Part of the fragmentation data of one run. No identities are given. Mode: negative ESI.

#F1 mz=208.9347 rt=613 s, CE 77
MZ        I
-------------------
60.286    999
63.682    799
65.545    916
113.986   864

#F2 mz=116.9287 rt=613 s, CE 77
MZ        I
-------------------
73.030    166
90.009    108
97.036    114
99.926    386
116.929   999

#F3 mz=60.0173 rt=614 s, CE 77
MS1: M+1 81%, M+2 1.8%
MZ        I
-------------------
60.017    999

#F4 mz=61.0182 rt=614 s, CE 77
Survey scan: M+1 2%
MZ        I
-------------------
47.995    6
61.018    999

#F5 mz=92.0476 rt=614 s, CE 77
MZ        I
-------------------
63.008    99
65.015    229
70.071    110
92.048    999

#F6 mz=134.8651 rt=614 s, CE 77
MZ        I
-------------------
64.964    40
82.062    42
134.866   999

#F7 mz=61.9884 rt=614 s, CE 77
MZ        I
-------------------
45.994    65
61.988    999

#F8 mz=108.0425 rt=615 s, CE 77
MZ        I
-------------------
77.029    999
108.043   409

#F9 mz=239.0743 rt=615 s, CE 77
MZ        I
-------------------
77.029    171
108.043   999
137.359   98
154.063   167

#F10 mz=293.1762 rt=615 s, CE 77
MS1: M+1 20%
MZ        I
-------------------
83.980    85
139.018   89
220.147   435
221.155   999
236.104   472

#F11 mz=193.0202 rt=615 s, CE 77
MZ        I
-------------------
45.994    33
61.988    999
77.029    38
108.043   117
122.093   20
133.008   23

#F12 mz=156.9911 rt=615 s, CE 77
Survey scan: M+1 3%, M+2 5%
MZ        I
-------------------
59.014    999
78.473    50
100.583   49
141.337   49
153.198   51

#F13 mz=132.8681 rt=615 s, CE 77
MZ        I
-------------------
40.426    45
43.435    43
45.175    39
114.151   44
115.774   45
116.624   47
132.868   999

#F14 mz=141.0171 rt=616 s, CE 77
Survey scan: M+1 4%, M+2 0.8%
MZ        I
-------------------
59.014    999

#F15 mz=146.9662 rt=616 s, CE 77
MZ        I
-------------------
45.994    44
61.988    999

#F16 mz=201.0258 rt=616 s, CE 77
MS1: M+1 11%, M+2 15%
MZ        I
-------------------
59.014    999
65.033    23
157.037   75
201.027   45

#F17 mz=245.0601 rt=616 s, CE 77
MZ        I
-------------------
61.988    584
108.849   91
143.056   114
160.083   999

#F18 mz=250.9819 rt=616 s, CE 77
MZ        I
-------------------
50.783    944
69.499    824
75.114    990
76.952    974
77.374    968
102.677   944
110.811   818
111.585   864
208.740   999
238.439   995
243.502   940

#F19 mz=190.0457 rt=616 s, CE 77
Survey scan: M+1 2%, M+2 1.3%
MZ        I
-------------------
47.630    57
53.051    69
74.778    74
77.029    250
86.625    60
94.819    68
108.043   999

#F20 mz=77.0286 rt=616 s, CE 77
MZ        I
-------------------
51.908    89
77.029    999

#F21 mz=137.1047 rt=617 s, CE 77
MZ        I
-------------------
42.057    77
47.913    82
49.028    82
69.901    84
80.979    94
137.105   999

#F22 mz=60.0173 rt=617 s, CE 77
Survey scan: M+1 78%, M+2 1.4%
MZ        I
-------------------
60.017    999

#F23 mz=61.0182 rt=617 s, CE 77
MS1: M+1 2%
MZ        I
-------------------
61.018    999

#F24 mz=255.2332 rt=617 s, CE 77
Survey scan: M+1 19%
MZ        I
-------------------
100.327   47
255.233   999

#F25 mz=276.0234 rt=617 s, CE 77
MZ        I
-------------------
168.994   987
171.010   999
175.064   262
185.025   318
196.047   323
197.798   303
229.016   574

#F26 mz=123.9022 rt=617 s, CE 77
MZ        I
-------------------
71.134    82
89.116    88
104.384   93
123.903   999

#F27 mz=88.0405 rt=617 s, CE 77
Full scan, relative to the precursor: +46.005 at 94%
MZ        I
-------------------
40.811    191
56.361    192
60.365    205
60.769    211
88.041    999

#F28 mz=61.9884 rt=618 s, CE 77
MZ        I
-------------------
45.994    62
61.988    999

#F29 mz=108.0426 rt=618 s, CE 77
MZ        I
-------------------
77.029    999
108.043   414

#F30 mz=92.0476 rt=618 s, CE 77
MZ        I
-------------------
40.954    100
65.015    174
92.048    999

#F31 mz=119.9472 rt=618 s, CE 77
MZ        I
-------------------
41.261    91
43.354    97
61.988    999
62.380    89
75.303    82
81.981    110
84.918    91

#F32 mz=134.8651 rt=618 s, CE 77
MZ        I
-------------------
88.112    40
106.927   37
134.866   999

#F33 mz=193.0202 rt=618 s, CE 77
MZ        I
-------------------
50.078    47
60.088    38
61.988    999
108.043   95

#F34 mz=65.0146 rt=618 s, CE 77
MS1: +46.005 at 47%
MZ        I
-------------------
51.317    72
65.015    999

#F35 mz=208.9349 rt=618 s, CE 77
MZ        I
-------------------
106.535   897
163.663   912
191.393   807
204.351   999

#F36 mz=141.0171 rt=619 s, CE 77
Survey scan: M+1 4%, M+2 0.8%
MZ        I
-------------------
59.014    999

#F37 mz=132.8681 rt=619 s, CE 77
MZ        I
-------------------
54.690    45
66.523    48
70.052    45
112.842   48
132.868   999

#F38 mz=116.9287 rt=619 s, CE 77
MZ        I
-------------------
56.928    74
71.051    77
73.030    96
99.926    403
116.929   999

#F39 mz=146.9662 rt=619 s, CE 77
MZ        I
-------------------
45.994    41
61.988    999

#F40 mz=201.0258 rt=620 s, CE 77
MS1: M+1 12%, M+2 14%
MZ        I
-------------------
51.304    23
59.014    999
65.575    25
66.313    31
100.311   25
102.265   25
117.244   27
148.242   25
157.036   47
201.025   72

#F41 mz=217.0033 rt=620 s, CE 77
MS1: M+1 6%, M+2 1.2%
MZ        I
-------------------
59.014    999
74.009    27
74.106    35
174.993   318
217.003   103

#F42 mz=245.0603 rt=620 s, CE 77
MZ        I
-------------------
61.988    576
74.376    114
85.337    118
87.734    123
122.478   117
132.261   120
143.057   173
160.082   999
165.434   128

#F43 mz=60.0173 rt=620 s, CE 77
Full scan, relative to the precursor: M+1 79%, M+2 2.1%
MZ        I
-------------------
60.017    999

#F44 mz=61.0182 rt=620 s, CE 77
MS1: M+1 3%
MZ        I
-------------------
47.978    5
61.018    999

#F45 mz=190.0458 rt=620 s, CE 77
MZ        I
-------------------
52.143    184
65.583    211
77.029    414
94.883    224
108.043   999

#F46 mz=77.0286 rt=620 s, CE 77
MZ        I
-------------------
40.216    100
49.536    117
56.370    157
59.290    118
72.576    110
77.029    999

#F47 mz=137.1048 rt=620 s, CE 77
MZ        I
-------------------
74.080    114
94.981    138
95.098    107
137.105   999

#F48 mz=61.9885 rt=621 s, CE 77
MZ        I
-------------------
45.994    71
61.988    999

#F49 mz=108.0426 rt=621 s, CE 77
MZ        I
-------------------
69.021    36
77.029    999
91.102    34
108.043   382

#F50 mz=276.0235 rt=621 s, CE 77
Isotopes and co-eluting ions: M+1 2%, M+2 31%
MZ        I
-------------------
114.953   239
155.823   248
168.994   707
170.001   362
171.010   999
185.025   582
197.000   382
227.099   278
229.015   406

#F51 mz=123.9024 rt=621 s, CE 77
MZ        I
-------------------
58.306    77
78.139    70
80.743    76
87.214    70
88.621    81
123.902   999

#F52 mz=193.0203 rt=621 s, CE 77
MZ        I
-------------------
50.928    72
52.327    70
61.989    999
65.449    76
67.934    79

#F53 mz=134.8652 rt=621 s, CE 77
MZ        I
-------------------
46.347    42
56.833    40
70.621    39
77.419    40
88.942    43
99.330    46
134.866   999

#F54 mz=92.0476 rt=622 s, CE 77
MZ        I
-------------------
56.993    129
60.904    120
65.015    259
92.048    999

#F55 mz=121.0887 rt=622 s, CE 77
MZ        I
-------------------
54.487    117
55.486    143
62.646    123
74.266    122
80.860    124
98.752    131
107.138   111
121.089   999

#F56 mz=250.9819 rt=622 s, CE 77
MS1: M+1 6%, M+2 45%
MZ        I
-------------------
53.033    772
94.120    784
104.050   999
210.121   877
231.238   795

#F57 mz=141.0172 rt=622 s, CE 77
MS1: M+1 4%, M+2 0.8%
MZ        I
-------------------
59.014    999

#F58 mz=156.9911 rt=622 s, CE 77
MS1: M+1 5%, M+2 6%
MZ        I
-------------------
59.014    999
127.846   51

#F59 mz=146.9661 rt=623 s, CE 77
MZ        I
-------------------
45.994    37
61.988    999

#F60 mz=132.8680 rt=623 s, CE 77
MZ        I
-------------------
46.327    38
88.074    38
132.868   999

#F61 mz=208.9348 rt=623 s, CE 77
MZ        I
-------------------
65.021    819
69.030    817
93.125    999
130.903   983

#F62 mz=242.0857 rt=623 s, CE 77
MZ        I
-------------------
50.325    239
62.153    305
64.114    222
70.008    226
110.227   214
129.281   251
160.083   999
239.421   273

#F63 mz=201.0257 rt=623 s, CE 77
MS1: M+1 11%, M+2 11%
MZ        I
-------------------
59.014    999
157.036   64
159.016   23
201.026   101

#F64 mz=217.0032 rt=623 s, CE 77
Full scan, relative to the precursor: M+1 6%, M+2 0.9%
MZ        I
-------------------
59.014    999
99.044    42
174.993   261
176.832   36
217.003   119

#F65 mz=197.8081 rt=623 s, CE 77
MZ        I
-------------------
59.397    999
61.871    805
98.816    831
112.864   871
168.999   939

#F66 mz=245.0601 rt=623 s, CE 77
MZ        I
-------------------
61.989    465
98.063    115
102.904   128
160.082   999

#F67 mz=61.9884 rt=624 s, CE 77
MZ        I
-------------------
45.994    66
61.988    999

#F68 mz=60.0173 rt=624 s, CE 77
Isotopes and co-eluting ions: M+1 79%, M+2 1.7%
MZ        I
-------------------
60.017    999

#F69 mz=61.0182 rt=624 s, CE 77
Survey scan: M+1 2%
MZ        I
-------------------
61.018    999

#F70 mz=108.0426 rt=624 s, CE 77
MZ        I
-------------------
55.284    69
59.537    64
77.029    999
82.700    74
108.043   497

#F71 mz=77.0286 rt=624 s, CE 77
MZ        I
-------------------
56.267    130
56.466    127
77.029    999

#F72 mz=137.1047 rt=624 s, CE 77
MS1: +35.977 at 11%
MZ        I
-------------------
94.980    92
117.980   90
137.105   999

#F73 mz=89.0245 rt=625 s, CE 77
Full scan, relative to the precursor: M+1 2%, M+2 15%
MZ        I
-------------------
43.019    332
89.025    999

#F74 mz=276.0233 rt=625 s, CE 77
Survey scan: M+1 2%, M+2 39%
MZ        I
-------------------
168.994   890
171.010   999
185.025   349
197.001   373

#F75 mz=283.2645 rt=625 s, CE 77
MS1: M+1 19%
MZ        I
-------------------
59.014    331
251.158   155
274.874   177
283.262   999

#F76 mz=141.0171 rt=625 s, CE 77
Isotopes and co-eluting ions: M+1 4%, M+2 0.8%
MZ        I
-------------------
59.014    999

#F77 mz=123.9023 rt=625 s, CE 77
MZ        I
-------------------
61.111    83
87.616    91
89.903    83
93.521    80
104.769   94
115.089   86
123.902   999

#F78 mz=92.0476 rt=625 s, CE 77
MZ        I
-------------------
45.456    109
65.015    231
70.740    120
86.540    109
92.048    999

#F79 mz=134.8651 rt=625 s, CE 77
MZ        I
-------------------
42.821    47
45.723    45
56.021    37
134.866   999

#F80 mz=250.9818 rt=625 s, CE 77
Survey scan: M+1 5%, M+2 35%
MZ        I
-------------------
78.201    836
85.236    999
139.795   861

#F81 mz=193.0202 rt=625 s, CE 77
MZ        I
-------------------
45.882    177
47.087    179
61.989    999
77.946    196
103.258   183
132.480   196
189.563   182

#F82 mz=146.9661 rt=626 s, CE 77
MZ        I
-------------------
45.994    34
61.988    999

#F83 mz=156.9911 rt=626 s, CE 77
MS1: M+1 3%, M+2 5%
MZ        I
-------------------
59.014    999
60.844    48
75.085    61
138.278   58

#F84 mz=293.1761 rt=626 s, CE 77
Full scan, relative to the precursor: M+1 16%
MZ        I
-------------------
64.899    94
192.115   115
220.148   486
221.155   999
236.105   519

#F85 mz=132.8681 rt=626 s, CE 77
MZ        I
-------------------
46.148    38
60.859    37
132.868   999

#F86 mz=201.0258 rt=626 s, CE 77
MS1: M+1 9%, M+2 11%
MZ        I
-------------------
59.014    999
157.037   60
201.026   88

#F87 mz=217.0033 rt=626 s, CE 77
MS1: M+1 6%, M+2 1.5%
MZ        I
-------------------
59.014    999
61.796    39
62.251    39
66.182    36
107.082   40
146.219   38
174.993   330

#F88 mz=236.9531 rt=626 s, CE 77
MZ        I
-------------------
87.009    166
99.926    468
116.928   999

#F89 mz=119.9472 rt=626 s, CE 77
MZ        I
-------------------
61.988    999

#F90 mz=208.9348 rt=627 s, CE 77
MZ        I
-------------------
72.326    901
94.660    999
110.536   820
120.441   890
121.243   911
166.508   902
197.998   877
198.026   898
198.949   895

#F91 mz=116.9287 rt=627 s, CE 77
MZ        I
-------------------
59.014    97
65.918    88
73.030    111
99.926    280
116.929   999

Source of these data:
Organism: Escherichia coli
MS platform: Thermo Orbitrap Exploris 240
Run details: material: bacterial cell pellet; strain: clinical isolate; dose: 4x MIC; time: 2 h
Study: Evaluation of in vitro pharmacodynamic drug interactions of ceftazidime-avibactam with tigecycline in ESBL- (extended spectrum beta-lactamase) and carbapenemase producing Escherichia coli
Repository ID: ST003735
